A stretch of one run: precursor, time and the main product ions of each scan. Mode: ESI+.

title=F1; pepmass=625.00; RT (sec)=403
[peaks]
{407.1116, 999}, {447.2934, 889}, {353.1730, 730},
{306.2223, 461}, {189.0911, 428}, {265.1596, 304},
{114.0916, 292}, {401.0955, 290}, {211.1119, 276},
{294.1858, 251}, {220.9734, 249}, {283.1697, 247},
{325.0334, 198}, {448.2969, 185}, {171.0811, 182},
{128.0624, 172}, {408.1144, 169}, {295.1728, 166},
{400.3215, 164}, {280.2068, 161}, {437.2802, 159},
{354.1776, 153}

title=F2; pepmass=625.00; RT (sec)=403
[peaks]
{353.1728, 999}, {447.2933, 888}, {407.1116, 672},
{189.0910, 433}, {265.1593, 321}, {437.2804, 300},
{283.1699, 243}, {211.1121, 206}, {354.1765, 196},
{114.0916, 196}, {448.2962, 187}, {401.0945, 183},
{306.2222, 178}, {171.0807, 175}, {128.0624, 168},
{294.1856, 165}, {295.1724, 156}, {220.9732, 146},
{310.1809, 136}, {325.0333, 135}, {280.2059, 117},
{267.1747, 114}

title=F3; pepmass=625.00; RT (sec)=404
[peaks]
{353.1726, 999}, {447.2932, 798}, {407.1112, 423},
{189.0907, 306}, {437.2801, 303}, {265.1592, 224},
{354.1761, 206}, {283.1699, 187}, {448.2960, 172},
{310.1808, 141}, {401.0945, 133}, {211.1121, 128},
{171.0807, 124}, {114.0918, 122}, {128.0625, 116},
{295.1717, 107}, {438.2839, 88}, {267.1741, 85},
{294.1850, 81}, {325.0331, 81}, {220.9735, 75},
{408.1157, 72}

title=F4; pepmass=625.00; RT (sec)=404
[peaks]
{353.1729, 999}, {447.2934, 804}, {407.1119, 343},
{437.2803, 248}, {189.0911, 221}, {354.1766, 206},
{265.1594, 172}, {448.2970, 172}, {283.1703, 150},
{310.1812, 133}, {211.1118, 106}, {114.0917, 103},
{401.0954, 98}, {171.0808, 88}, {128.0629, 84},
{295.1703, 76}, {438.2845, 72}, {325.0339, 63},
{267.1753, 63}, {440.2806, 60}, {280.2066, 55},
{408.1149, 54}

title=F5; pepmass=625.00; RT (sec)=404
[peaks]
{447.2930, 999}, {353.1728, 986}, {407.1118, 341},
{448.2966, 220}, {354.1758, 203}, {437.2800, 194},
{189.0905, 164}, {283.1697, 133}, {265.1595, 129},
{211.1122, 110}, {114.0916, 108}, {369.1669, 105},
{310.1801, 96}, {401.0948, 77}, {128.0634, 71},
{440.2805, 68}, {171.0806, 66}, {280.2070, 65},
{295.1704, 64}, {520.3721, 60}, {325.0336, 60},
{417.2823, 60}

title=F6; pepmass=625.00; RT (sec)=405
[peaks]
{447.2933, 999}, {353.1729, 588}, {407.1115, 253},
{448.2970, 222}, {287.1738, 142}, {369.1670, 125},
{354.1763, 112}, {114.0920, 108}, {211.1122, 99},
{283.1698, 94}, {437.2803, 88}, {189.0907, 80},
{417.2817, 75}, {265.1590, 62}, {207.0656, 60},
{280.2068, 58}, {210.1496, 57}, {440.2792, 56},
{401.0944, 52}, {310.1805, 52}, {128.0641, 51},
{575.3480, 51}

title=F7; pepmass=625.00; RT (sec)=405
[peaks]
{447.2928, 999}, {287.1737, 309}, {353.1727, 267},
{448.2964, 220}, {407.1111, 168}, {114.0916, 113},
{211.1123, 103}, {369.1669, 101}, {575.3480, 92},
{417.2817, 69}, {207.0666, 60}, {520.3724, 58},
{280.2061, 56}, {283.1697, 53}, {331.2361, 52},
{313.1809, 52}, {210.1491, 51}, {354.1758, 51},
{288.1771, 48}, {201.0473, 47}, {442.2146, 46},
{149.0239, 46}

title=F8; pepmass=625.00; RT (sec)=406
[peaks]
{447.2926, 999}, {287.1735, 456}, {353.1724, 263},
{448.2963, 220}, {285.1850, 175}, {197.0962, 169},
{225.0916, 144}, {313.1804, 122}, {114.0917, 113},
{407.1109, 109}, {211.1123, 107}, {520.3718, 104},
{396.2892, 100}, {575.3470, 98}, {288.1764, 80},
{369.1670, 74}, {207.0662, 59}, {354.1763, 56},
{442.2143, 55}, {280.2066, 55}, {210.1492, 54},
{397.2979, 52}

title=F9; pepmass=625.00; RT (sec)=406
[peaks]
{447.2931, 999}, {353.1725, 777}, {197.0965, 630},
{285.1853, 615}, {287.1741, 563}, {225.0916, 455},
{313.1806, 392}, {396.2896, 221}, {520.3719, 207},
{448.2964, 205}, {354.1760, 166}, {211.1120, 156},
{286.1883, 123}, {114.0916, 123}, {198.0996, 95},
{407.1118, 85}, {314.1840, 85}, {397.2969, 84},
{288.1764, 84}, {575.3470, 79}, {226.0950, 76},
{152.0619, 67}

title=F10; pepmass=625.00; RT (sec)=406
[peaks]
{353.1726, 999}, {285.1855, 763}, {197.0966, 758},
{225.0915, 578}, {447.2929, 473}, {313.1803, 443},
{287.1747, 263}, {354.1763, 203}, {396.2900, 157},
{520.3721, 153}, {286.1889, 150}, {198.1000, 122},
{211.1124, 119}, {511.1581, 115}, {448.2968, 99},
{314.1844, 99}, {226.0948, 89}, {114.0917, 75},
{152.0622, 70}, {207.0662, 58}, {265.1077, 56},
{153.0692, 55}

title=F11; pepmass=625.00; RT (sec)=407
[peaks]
{353.1726, 999}, {285.1855, 731}, {197.0964, 717},
{225.0914, 529}, {313.1805, 439}, {447.2929, 269},
{354.1763, 205}, {511.1581, 194}, {286.1891, 150},
{287.1758, 111}, {198.0999, 109}, {396.2904, 100},
{211.1122, 98}, {520.3721, 92}, {314.1843, 90},
{226.0948, 89}, {265.1077, 84}, {152.0624, 70},
{149.0236, 64}, {448.2965, 60}, {207.0663, 59},
{153.0697, 51}

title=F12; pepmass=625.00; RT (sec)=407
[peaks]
{353.1729, 999}, {285.1858, 769}, {197.0965, 768},
{225.0916, 571}, {313.1804, 458}, {511.1580, 401},
{447.2933, 245}, {354.1766, 202}, {265.1077, 167},
{286.1891, 147}, {198.1000, 120}, {149.0238, 115},
{211.1122, 109}, {512.1615, 97}, {314.1844, 93},
{226.0950, 92}, {207.0662, 91}, {402.3374, 90},
{520.3724, 86}, {152.0623, 71}, {396.2906, 70},
{114.0921, 63}

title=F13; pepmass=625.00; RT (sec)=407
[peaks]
{353.1723, 999}, {511.1573, 956}, {285.1852, 816},
{197.0964, 782}, {225.0915, 592}, {313.1803, 517},
{265.1076, 369}, {447.2926, 308}, {149.0237, 243},
{512.1608, 239}, {354.1759, 203}, {402.3362, 198},
{207.0658, 181}, {286.1889, 166}, {211.1121, 147},
{520.3712, 139}, {329.1364, 115}, {198.0996, 108},
{314.1835, 108}, {444.2155, 106}, {114.0919, 106},
{311.2002, 100}

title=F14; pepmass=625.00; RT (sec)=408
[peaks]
{511.1577, 999}, {353.1722, 421}, {265.1077, 385},
{285.1852, 360}, {197.0966, 357}, {225.0917, 272},
{313.1808, 250}, {512.1611, 244}, {149.0239, 244},
{447.2927, 229}, {207.0657, 191}, {402.3366, 165},
{520.3717, 143}, {444.2170, 138}, {381.1783, 128},
{329.1371, 114}, {211.1121, 114}, {467.2900, 95},
{114.0918, 94}, {354.1761, 84}, {491.3193, 84},
{311.2003, 76}

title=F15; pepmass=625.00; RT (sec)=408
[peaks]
{511.1575, 999}, {265.1078, 361}, {149.0237, 257},
{512.1616, 252}, {353.1723, 213}, {207.0655, 207},
{447.2928, 187}, {381.1790, 174}, {285.1854, 169},
{197.0958, 154}, {520.3713, 151}, {329.1362, 143},
{444.2165, 141}, {313.1808, 138}, {211.1121, 119},
{491.3184, 119}, {114.0921, 117}, {402.3372, 117},
{225.0914, 115}, {339.1566, 97}, {467.2897, 77},
{442.2141, 63}

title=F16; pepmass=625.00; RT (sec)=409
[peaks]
{511.1577, 999}, {265.1078, 358}, {207.0665, 279},
{339.1572, 274}, {149.0234, 273}, {512.1608, 240},
{329.1369, 205}, {381.1791, 186}, {447.2926, 176},
{491.3183, 157}, {353.1726, 153}, {211.1118, 150},
{114.0915, 128}, {520.3720, 127}, {444.2163, 113},
{313.1816, 101}, {382.2737, 85}, {442.2151, 82},
{280.2074, 82}, {396.2915, 81}, {279.0933, 80},
{515.2263, 80}

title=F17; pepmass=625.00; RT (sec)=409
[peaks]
{511.1579, 999}, {339.1578, 460}, {265.1078, 363},
{207.0665, 334}, {400.3213, 311}, {396.2897, 308},
{149.0237, 287}, {512.1618, 249}, {491.3187, 203},
{329.1378, 200}, {283.2058, 195}, {211.1112, 163},
{114.0921, 151}, {299.1656, 149}, {447.2931, 146},
{485.2517, 140}, {381.1783, 121}, {353.1743, 113},
{369.1672, 112}, {453.1161, 111}, {397.2971, 102},
{128.0626, 94}

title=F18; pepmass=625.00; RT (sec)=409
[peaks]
{511.1577, 999}, {400.3212, 720}, {396.2900, 566},
{339.1570, 414}, {207.0661, 332}, {265.1079, 321},
{149.0236, 282}, {512.1611, 250}, {283.2064, 225},
{401.3250, 192}, {491.3176, 186}, {397.2939, 171},
{485.2511, 156}, {211.1118, 146}, {329.1371, 135},
{369.1666, 134}, {299.1657, 131}, {114.0916, 125},
{447.2924, 98}, {453.1154, 90}, {445.2762, 86},
{112.1124, 81}

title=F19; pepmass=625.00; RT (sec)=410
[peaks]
{511.1575, 999}, {400.3208, 994}, {396.2896, 783},
{207.0656, 337}, {265.1076, 314}, {339.1580, 291},
{401.3238, 272}, {149.0233, 264}, {512.1609, 248},
{397.2935, 233}, {491.3186, 186}, {283.2055, 163},
{211.1118, 126}, {299.1643, 112}, {114.0913, 111},
{369.1670, 108}, {445.2759, 100}, {485.2512, 99},
{201.0474, 84}, {112.1125, 83}, {453.1143, 76},
{279.0935, 72}

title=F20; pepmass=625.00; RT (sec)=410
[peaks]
{400.3210, 999}, {511.1579, 978}, {396.2899, 798},
{207.0655, 330}, {265.1079, 314}, {149.0237, 291},
{401.3246, 258}, {512.1617, 243}, {397.2939, 230},
{491.3186, 195}, {339.1599, 175}, {211.1118, 123},
{445.2768, 120}, {114.0917, 113}, {283.2058, 95},
{369.1671, 92}, {299.1655, 90}, {279.0940, 86},
{201.0473, 85}, {422.2197, 83}, {112.1122, 83},
{453.1159, 77}

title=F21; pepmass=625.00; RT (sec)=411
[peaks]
{511.1584, 999}, {400.3209, 799}, {396.2900, 694},
{207.0656, 370}, {265.1081, 317}, {149.0232, 290},
{491.3186, 251}, {512.1614, 250}, {401.3244, 222},
{422.2195, 211}, {397.2945, 202}, {445.2769, 183},
{240.2329, 171}, {211.1117, 160}, {114.0917, 154},
{461.3068, 147}, {279.0936, 126}, {339.1616, 125},
{201.0466, 122}, {326.1753, 97}, {369.1664, 96},
{422.7220, 94}

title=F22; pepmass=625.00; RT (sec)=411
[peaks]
{511.1586, 999}, {240.2329, 555}, {400.3210, 543},
{396.2900, 500}, {207.0657, 433}, {422.2194, 400},
{149.0238, 372}, {265.1084, 345}, {491.3191, 312},
{461.3071, 292}, {445.2765, 286}, {512.1619, 262},
{211.1121, 252}, {114.0916, 210}, {201.0470, 197},
{279.0941, 193}, {326.1752, 183}, {397.2957, 167},
{422.7214, 153}, {414.2206, 151}, {401.3254, 140},
{274.2745, 137}

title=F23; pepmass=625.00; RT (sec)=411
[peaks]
{511.1581, 999}, {240.2326, 866}, {274.2744, 745},
{207.0657, 547}, {149.0235, 530}, {422.2193, 419},
{265.1088, 383}, {461.3078, 382}, {491.3185, 370},
{445.2764, 364}, {453.1151, 297}, {414.2198, 287},
{211.1117, 282}, {400.3205, 257}, {396.2900, 251},
{114.0916, 250}, {201.0465, 245}, {512.1620, 235},
{279.0938, 215}, {326.1747, 184}, {327.1426, 179},
{369.1667, 162}

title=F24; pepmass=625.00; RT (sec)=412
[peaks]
{274.2743, 999}, {453.1152, 543}, {149.0237, 540},
{511.1579, 502}, {207.0655, 438}, {240.2324, 378},
{265.1079, 245}, {414.2196, 229}, {297.0396, 225},
{445.2766, 192}, {491.3185, 178}, {355.0812, 175},
{275.2778, 171}, {189.0555, 153}, {211.1117, 148},
{461.3069, 145}, {327.1423, 136}, {512.1616, 126},
{413.1234, 120}, {422.2191, 120}, {256.2640, 116},
{454.1190, 113}

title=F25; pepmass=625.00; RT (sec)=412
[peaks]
{274.2746, 999}, {453.1153, 965}, {149.0235, 738},
{207.0656, 511}, {297.0392, 390}, {511.1577, 319},
{355.0815, 310}, {265.1075, 247}, {189.0554, 239},
{454.1187, 212}, {414.2201, 211}, {413.1237, 195},
{275.2780, 184}, {327.1423, 173}, {240.2327, 141},
{445.2769, 120}, {256.2639, 119}, {491.3177, 102},
{121.0288, 102}, {211.1122, 92}, {416.2178, 83},
{229.0475, 82}

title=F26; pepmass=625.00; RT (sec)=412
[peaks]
{453.1154, 999}, {149.0238, 715}, {274.2744, 563},
{207.0656, 433}, {297.0397, 415}, {355.0814, 341},
{189.0553, 245}, {454.1187, 234}, {413.1230, 209},
{327.1419, 203}, {265.1078, 180}, {511.1581, 166},
{414.2200, 148}, {121.0288, 105}, {275.2775, 102},
{475.0979, 77}, {298.0432, 69}, {256.2641, 68},
{356.0852, 67}, {229.0479, 66}, {445.2770, 62},
{208.0698, 58}

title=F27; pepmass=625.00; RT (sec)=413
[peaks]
{453.1154, 999}, {149.0235, 700}, {297.0396, 426},
{207.0656, 418}, {355.0814, 350}, {274.2744, 302},
{454.1187, 244}, {327.1416, 240}, {189.0552, 239},
{413.1230, 226}, {265.1076, 147}, {121.0287, 106},
{414.2196, 100}, {511.1574, 91}, {475.0978, 73},
{356.0849, 69}, {298.0430, 68}, {229.0473, 59},
{150.0270, 58}, {275.2776, 52}, {469.0815, 50},
{414.1272, 49}

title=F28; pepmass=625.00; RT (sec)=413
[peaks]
{453.1156, 999}, {149.0236, 667}, {297.0396, 413},
{207.0656, 384}, {355.0814, 341}, {327.1419, 274},
{454.1189, 238}, {413.1236, 228}, {189.0550, 217},
{274.2746, 141}, {265.1078, 130}, {121.0287, 108},
{475.0978, 76}, {298.0432, 66}, {356.0847, 66},
{296.2010, 62}, {229.0476, 58}, {414.2198, 55},
{150.0271, 54}, {469.0818, 50}, {511.1577, 49},
{414.1269, 48}

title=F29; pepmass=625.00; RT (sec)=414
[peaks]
{453.1156, 999}, {149.0237, 674}, {297.0398, 409},
{207.0655, 397}, {355.0814, 347}, {327.1422, 330},
{454.1191, 231}, {413.1236, 221}, {189.0552, 215},
{265.1081, 118}, {121.0286, 109}, {326.1755, 86},
{296.2007, 86}, {475.0979, 76}, {274.2746, 70},
{356.0855, 68}, {298.0435, 67}, {150.0273, 60},
{229.0477, 58}, {469.0819, 53}, {414.1267, 49},
{328.1453, 48}

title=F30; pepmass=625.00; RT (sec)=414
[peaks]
{453.1155, 999}, {149.0236, 670}, {327.1418, 478},
{207.0657, 399}, {297.0396, 377}, {355.0814, 324},
{454.1188, 222}, {413.1234, 213}, {189.0553, 194},
{326.1754, 176}, {265.1078, 120}, {121.0288, 100},
{296.2008, 91}, {475.0976, 90}, {328.1454, 68},
{298.0432, 63}, {349.1235, 59}, {229.0475, 59},
{356.0848, 58}, {150.0272, 55}, {469.0821, 55},
{461.2531, 55}

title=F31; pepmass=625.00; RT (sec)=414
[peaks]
{327.1420, 999}, {453.1153, 850}, {149.0235, 606},
{207.0655, 386}, {297.0396, 308}, {326.1757, 285},
{355.0814, 278}, {454.1192, 193}, {413.1233, 187},
{189.0551, 168}, {328.1454, 145}, {265.1080, 111},
{349.1239, 110}, {121.0289, 97}, {475.0975, 91},
{461.2535, 81}, {296.2010, 80}, {444.2324, 70},
{511.1574, 66}, {240.2326, 63}, {211.1121, 60},
{376.2634, 56}

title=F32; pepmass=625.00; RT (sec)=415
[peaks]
{327.1422, 999}, {453.1157, 343}, {149.0237, 296},
{207.0657, 187}, {328.1454, 172}, {326.1756, 155},
{349.1237, 154}, {297.0400, 145}, {355.0815, 120},
{189.0548, 88}, {413.1235, 77}, {454.1189, 75},
{444.2332, 66}, {265.1087, 58}, {271.0795, 56},
{511.1580, 54}, {121.0287, 50}, {240.2328, 50},
{461.2543, 49}, {475.0979, 49}, {211.1122, 35},
{327.3250, 35}

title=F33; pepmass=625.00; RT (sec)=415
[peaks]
{327.1425, 999}, {453.1160, 271}, {149.0238, 230},
{349.1241, 201}, {328.1454, 183}, {207.0654, 143},
{297.0399, 105}, {355.0816, 93}, {326.1752, 69},
{189.0545, 68}, {413.1236, 62}, {454.1188, 59},
{271.0797, 57}, {265.1087, 44}, {327.3250, 42},
{121.0290, 41}, {281.1399, 39}, {475.0978, 35},
{511.1576, 32}, {329.1471, 32}, {367.1524, 31},
{444.2328, 30}

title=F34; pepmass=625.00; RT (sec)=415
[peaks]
{327.1429, 999}, {453.1160, 324}, {149.0236, 257},
{349.1240, 241}, {328.1454, 205}, {207.0655, 159},
{297.0399, 128}, {355.0818, 112}, {189.0549, 79},
{454.1194, 74}, {396.2903, 72}, {413.1237, 68},
{271.0793, 61}, {281.1391, 48}, {121.0287, 47},
{327.3250, 47}, {265.1087, 43}, {475.0983, 39},
{350.1277, 35}, {326.1756, 33}, {324.1335, 33},
{329.1475, 33}

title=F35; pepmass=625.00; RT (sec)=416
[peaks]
{327.1427, 999}, {453.1157, 368}, {396.2900, 327},
{149.0236, 288}, {349.1239, 249}, {328.1454, 196},
{207.0656, 169}, {297.0402, 147}, {355.0813, 113},
{397.2942, 90}, {454.1193, 83}, {189.0548, 80},
{413.1231, 75}, {281.1386, 58}, {121.0289, 57},
{271.0794, 54}, {265.1077, 46}, {327.3250, 45},
{475.0986, 41}, {321.1471, 39}, {350.1270, 33},
{324.1335, 32}

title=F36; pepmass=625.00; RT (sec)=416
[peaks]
{396.2900, 999}, {327.1423, 968}, {453.1158, 404},
{397.2934, 293}, {149.0236, 280}, {349.1239, 228},
{207.0656, 170}, {328.1450, 170}, {297.0397, 135},
{355.0815, 118}, {454.1191, 85}, {189.0549, 80},
{269.1908, 72}, {413.1233, 72}, {215.1067, 67},
{378.2792, 64}, {189.0908, 64}, {281.1378, 62},
{121.0290, 53}, {265.1083, 48}, {271.0789, 47},
{321.1471, 45}

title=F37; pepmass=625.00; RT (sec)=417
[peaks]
{396.2895, 999}, {327.1421, 578}, {453.1160, 273},
{397.2941, 262}, {149.0237, 180}, {349.1243, 126},
{207.0653, 109}, {269.1907, 106}, {215.1071, 99},
{189.0912, 96}, {378.2797, 96}, {328.1454, 90},
{297.0400, 85}, {355.0816, 72}, {203.1074, 65},
{454.1197, 59}, {126.1283, 55}, {171.1172, 52},
{413.1240, 49}, {189.0546, 47}, {398.2993, 40},
{281.1385, 40}

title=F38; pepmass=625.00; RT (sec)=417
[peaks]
{396.2900, 999}, {397.2932, 235}, {327.1421, 164},
{453.1162, 121}, {149.0237, 85}, {269.1906, 77},
{378.2796, 73}, {189.0912, 71}, {215.1072, 70},
{207.0657, 50}, {203.1069, 44}, {398.2982, 39},
{297.0398, 37}, {126.1281, 37}, {349.1245, 36},
{171.1172, 35}, {355.0819, 34}, {454.1194, 28},
{328.1455, 24}, {279.1768, 22}, {413.1241, 22},
{278.1909, 21}

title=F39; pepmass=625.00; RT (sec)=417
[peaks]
{396.2899, 999}, {397.2934, 274}, {453.1158, 100},
{149.0237, 66}, {269.1904, 56}, {327.1423, 55},
{378.2795, 53}, {189.0911, 53}, {215.1068, 49},
{207.0658, 40}, {203.1070, 33}, {398.2971, 32},
{297.0396, 28}, {171.1169, 26}, {355.0817, 26},
{126.1281, 25}, {454.1197, 22}

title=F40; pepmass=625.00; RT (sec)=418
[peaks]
{396.2900, 999}, {397.2936, 286}, {453.1161, 115},
{149.0238, 77}, {207.0659, 47}, {269.1907, 43},
{189.0910, 42}, {378.2801, 42}, {215.1068, 38},
{398.2983, 34}, {297.0402, 31}, {355.0826, 28},
{203.1073, 27}, {327.1428, 25}, {454.1197, 25},
{171.1171, 21}, {126.1283, 21}

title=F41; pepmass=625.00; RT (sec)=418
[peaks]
{396.2898, 999}, {397.2934, 267}, {453.1155, 248},
{149.0237, 179}, {466.2460, 125}, {207.0657, 115},
{189.0914, 79}, {225.1962, 77}, {378.2792, 67},
{297.0399, 67}, {355.0818, 63}, {269.1905, 62},
{215.1072, 61}, {211.1116, 58}, {466.7480, 55},
{454.1192, 54}, {227.1069, 50}, {310.1806, 49},
{100.1123, 46}, {203.1071, 43}, {413.1238, 42},
{189.0551, 38}

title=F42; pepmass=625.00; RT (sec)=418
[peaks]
{396.2902, 999}, {466.2460, 481}, {225.1970, 344},
{310.1807, 317}, {453.1159, 314}, {397.2938, 281},
{149.0235, 275}, {466.7478, 210}, {207.0657, 190},
{100.1125, 182}, {211.1121, 134}, {227.1072, 121},
{143.1181, 118}, {84.0812, 102}, {189.0905, 94},
{297.0403, 89}, {467.2495, 83}, {355.0807, 81},
{297.1859, 79}, {311.1811, 72}, {133.0869, 71},
{121.0654, 69}

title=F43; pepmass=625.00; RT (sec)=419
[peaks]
{310.1806, 999}, {466.2460, 958}, {225.1969, 813},
{396.2901, 703}, {466.7470, 462}, {100.1127, 416},
{149.0235, 290}, {207.0660, 265}, {143.1180, 256},
{211.1124, 241}, {311.1825, 231}, {299.1767, 231},
{453.1158, 229}, {295.2047, 228}, {332.1628, 216},
{397.2942, 215}, {84.0816, 207}, {227.1071, 197},
{467.2487, 166}, {297.1854, 161}, {83.0861, 141},
{133.0875, 141}

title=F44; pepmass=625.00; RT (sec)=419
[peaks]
{310.1807, 999}, {225.1970, 643}, {466.2456, 585},
{295.2059, 449}, {100.1127, 343}, {299.1771, 276},
{466.7477, 248}, {396.2896, 241}, {311.1832, 225},
{143.1180, 213}, {211.1118, 212}, {332.1627, 211},
{207.0663, 181}, {149.0241, 176}, {283.1694, 141},
{84.0820, 131}, {227.1053, 129}, {297.1865, 126},
{400.3213, 114}, {296.2080, 113}, {279.0942, 110},
{579.3723, 105}

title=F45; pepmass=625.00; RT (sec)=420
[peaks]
{310.1809, 999}, {295.2057, 698}, {225.1967, 518},
{283.1701, 406}, {466.2463, 362}, {299.1759, 330},
{305.1528, 316}, {100.1125, 303}, {211.1122, 267},
{521.3582, 251}, {400.3203, 246}, {207.0667, 213},
{451.2955, 211}, {311.1830, 209}, {149.0241, 204},
{332.1633, 190}, {296.2086, 183}, {143.1179, 171},
{466.7480, 167}, {497.1422, 157}, {396.2909, 150},
{297.1881, 148}

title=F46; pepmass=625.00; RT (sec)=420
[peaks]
{283.1695, 999}, {305.1521, 830}, {295.2056, 757},
{310.1805, 708}, {451.2951, 646}, {521.3620, 499},
{400.3210, 358}, {211.1121, 358}, {299.1767, 344},
{225.1964, 337}, {198.2221, 274}, {207.0655, 260},
{149.0239, 256}, {100.1121, 227}, {497.1414, 224},
{284.1736, 217}, {258.2433, 207}, {466.2468, 195},
{579.3730, 188}, {296.2080, 185}, {452.2982, 180},
{313.1813, 168}

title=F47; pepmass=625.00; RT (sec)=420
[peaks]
{283.1701, 999}, {305.1520, 816}, {451.2957, 652},
{521.3649, 381}, {317.2116, 357}, {295.2057, 271},
{198.2219, 254}, {211.1117, 249}, {258.2434, 206},
{310.1805, 206}, {207.0669, 201}, {452.2984, 195},
{400.3215, 186}, {284.1729, 177}, {149.0239, 159},
{306.1558, 156}, {497.1435, 139}, {579.3709, 132},
{612.3524, 119}, {501.2466, 116}, {522.3699, 115},
{313.1835, 114}

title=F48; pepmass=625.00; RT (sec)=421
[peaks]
{283.1698, 999}, {305.1520, 869}, {317.2116, 770},
{451.2957, 625}, {521.3675, 275}, {211.1118, 219},
{203.1072, 215}, {198.2217, 205}, {284.1738, 202},
{452.2998, 181}, {207.0663, 178}, {258.2430, 164},
{306.1555, 156}, {313.1849, 156}, {318.2147, 154},
{149.0237, 146}, {163.0754, 145}, {612.3527, 130},
{579.3713, 124}, {295.2050, 112}, {339.1567, 110},
{279.0949, 105}

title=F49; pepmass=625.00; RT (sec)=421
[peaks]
{317.2115, 999}, {283.1696, 625}, {305.1525, 546},
{451.2952, 303}, {203.1063, 245}, {488.2590, 202},
{318.2146, 201}, {163.0753, 194}, {211.1116, 176},
{207.0665, 147}, {313.1869, 143}, {284.1736, 129},
{521.3677, 126}, {270.2433, 114}, {515.2905, 113},
{149.0237, 107}, {306.1564, 106}, {579.3699, 105},
{339.1578, 104}, {452.2985, 97}, {315.1956, 94},
{213.1266, 92}

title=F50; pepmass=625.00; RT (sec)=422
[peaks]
{317.2114, 999}, {270.2429, 633}, {488.2586, 483},
{116.0707, 454}, {283.1696, 362}, {330.2639, 310},
{305.1521, 289}, {203.1068, 277}, {488.7608, 236},
{318.2148, 213}, {163.0756, 200}, {515.2901, 183},
{313.1891, 160}, {211.1121, 156}, {451.2957, 154},
{207.0660, 139}, {339.1564, 124}, {579.3707, 115},
{149.0238, 113}, {301.1801, 111}, {271.2461, 102},
{489.2618, 96}

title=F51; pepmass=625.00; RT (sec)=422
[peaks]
{270.2431, 999}, {116.0710, 679}, {330.2641, 522},
{488.2589, 439}, {317.2116, 391}, {488.7611, 210},
{271.2463, 175}, {203.1069, 114}, {515.2906, 106},
{301.1808, 101}, {283.1700, 99}, {313.1894, 96},
{331.2675, 96}, {211.1123, 84}, {339.1571, 78},
{163.0755, 77}, {207.0662, 77}, {489.2621, 77},
{318.2145, 76}, {305.1532, 71}, {485.2461, 65},
{579.3711, 62}

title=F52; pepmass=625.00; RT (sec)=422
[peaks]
{270.2432, 999}, {116.0708, 677}, {330.2645, 512},
{488.2590, 290}, {271.2463, 180}, {488.7608, 141},
{317.2117, 131}, {331.2676, 98}, {301.1806, 72},
{353.1732, 70}, {339.1569, 63}, {313.1888, 51},
{207.0659, 51}, {211.1117, 50}, {489.2622, 48},
{515.2899, 44}, {149.0240, 39}, {117.0731, 38},
{283.1707, 38}, {203.1069, 38}, {485.2469, 35},
{579.3719, 35}

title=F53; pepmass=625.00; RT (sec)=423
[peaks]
{270.2434, 999}, {116.0710, 651}, {330.2643, 526},
{353.1730, 209}, {488.2592, 199}, {271.2464, 174},
{488.7615, 99}, {339.1570, 99}, {331.2678, 97},
{301.1805, 83}, {378.2791, 73}, {240.2327, 61},
{451.2952, 59}, {317.2109, 55}, {211.1125, 52},
{207.0663, 50}, {354.1764, 43}, {117.0731, 41},
{313.1843, 40}, {579.3693, 37}, {489.2631, 36},
{149.0237, 36}

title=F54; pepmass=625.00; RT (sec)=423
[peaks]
{270.2430, 999}, {240.2327, 815}, {353.1728, 810},
{116.0709, 654}, {330.2641, 524}, {378.2790, 471},
{339.1572, 246}, {296.2016, 199}, {451.2951, 190},
{271.2463, 187}, {301.1801, 183}, {354.1763, 174},
{488.2588, 147}, {241.2360, 139}, {445.2707, 138},
{379.2826, 127}, {331.2679, 103}, {423.2885, 102},
{211.1117, 86}, {369.1653, 79}, {207.0663, 70},
{488.7600, 67}

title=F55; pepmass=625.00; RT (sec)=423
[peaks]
{353.1728, 999}, {378.2794, 975}, {240.2321, 788},
{296.2014, 397}, {270.2432, 391}, {445.2704, 376},
{423.2890, 360}, {379.2829, 261}, {116.0709, 249},
{301.1805, 211}, {451.2963, 210}, {354.1766, 207},
{339.1574, 206}, {330.2643, 200}, {206.0465, 156},
{241.2366, 126}, {406.2751, 104}, {297.2029, 93},
{446.2734, 90}, {424.2924, 82}, {369.1664, 75},
{245.1182, 74}

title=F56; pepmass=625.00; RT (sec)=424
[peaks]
{240.2325, 999}, {378.2796, 486}, {353.1726, 295},
{423.2890, 254}, {445.2705, 235}, {296.2013, 191},
{241.2363, 144}, {379.2830, 136}, {206.0463, 93},
{301.1808, 68}, {354.1761, 60}, {424.2921, 56},
{451.2957, 56}, {446.2739, 53}, {406.2748, 52},
{297.2035, 46}, {270.2430, 41}, {339.1568, 39},
{307.2725, 33}, {183.1746, 30}, {116.0706, 28},
{461.2410, 28}

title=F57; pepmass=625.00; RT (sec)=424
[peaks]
{240.2327, 999}, {378.2798, 278}, {423.2893, 172},
{241.2355, 155}, {445.2709, 149}, {353.1728, 114},
{296.2015, 113}, {379.2831, 80}, {206.0464, 58},
{424.2924, 37}, {406.2748, 33}, {446.2743, 33},
{301.1805, 27}, {297.2035, 26}, {354.1767, 23},
{307.2728, 22}, {451.2958, 21}, {183.1749, 20}

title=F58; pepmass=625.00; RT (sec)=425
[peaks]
{240.2327, 999}, {378.2794, 197}, {241.2357, 167},
{423.2890, 122}, {445.2704, 104}, {296.2012, 78},
{353.1725, 71}, {379.2827, 54}, {206.0463, 40},
{424.2922, 27}, {406.2742, 25}, {446.2737, 23}

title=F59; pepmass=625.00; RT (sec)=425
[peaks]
{240.2328, 999}, {241.2357, 154}, {378.2795, 150},
{423.2892, 85}, {445.2707, 82}, {296.2013, 58},
{353.1728, 57}, {379.2828, 40}, {206.0462, 33},
{406.2743, 21}

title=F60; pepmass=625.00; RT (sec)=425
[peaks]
{240.2328, 999}, {241.2366, 161}, {378.2793, 118},
{445.2704, 67}, {423.2890, 62}, {353.1729, 56},
{510.2722, 49}, {296.2013, 45}, {451.2959, 43},
{379.2829, 33}, {206.0464, 27}, {510.7740, 25}

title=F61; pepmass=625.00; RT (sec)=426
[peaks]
{240.2328, 999}, {451.2957, 285}, {510.2719, 206},
{378.2791, 191}, {241.2362, 166}, {445.2698, 114},
{353.1723, 106}, {510.7738, 101}, {423.2885, 90},
{452.2989, 87}, {366.2040, 79}, {296.2014, 76},
{211.1100, 59}, {326.1754, 57}, {379.2823, 52},
{227.1066, 45}, {206.0463, 45}, {406.2744, 38},
{571.2363, 38}, {511.2740, 36}, {481.3061, 34},
{203.1064, 32}

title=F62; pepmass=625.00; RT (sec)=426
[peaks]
{240.2328, 999}, {451.2958, 949}, {510.2717, 385},
{452.2990, 265}, {366.2042, 223}, {378.2781, 204},
{510.7735, 184}, {481.3058, 184}, {211.1103, 169},
{326.1753, 161}, {241.2360, 155}, {353.1729, 150},
{445.2700, 110}, {227.1074, 105}, {523.3165, 101},
{351.1575, 92}, {348.1575, 86}, {91.0544, 86},
{423.2880, 84}, {511.2758, 82}, {207.0660, 81},
{571.2371, 77}

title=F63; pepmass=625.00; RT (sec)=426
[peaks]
{451.2957, 999}, {240.2329, 453}, {452.3001, 312},
{481.3058, 309}, {351.1571, 287}, {510.2715, 246},
{211.1106, 239}, {366.2043, 208}, {326.1754, 179},
{353.1718, 171}, {523.3163, 153}, {91.0545, 143},
{227.1067, 128}, {510.7737, 123}, {149.0239, 122},
{207.0666, 118}, {378.2791, 105}, {348.1581, 103},
{283.1701, 100}, {380.2946, 99}, {313.1802, 92},
{165.0713, 91}

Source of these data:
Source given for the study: cover crops
Material: root exudate
Setting: hydroponic
Method: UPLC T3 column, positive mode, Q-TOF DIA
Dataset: CoverCrop RootExudates LCMS/MS DIA
Keywords: cover crops, root exudates
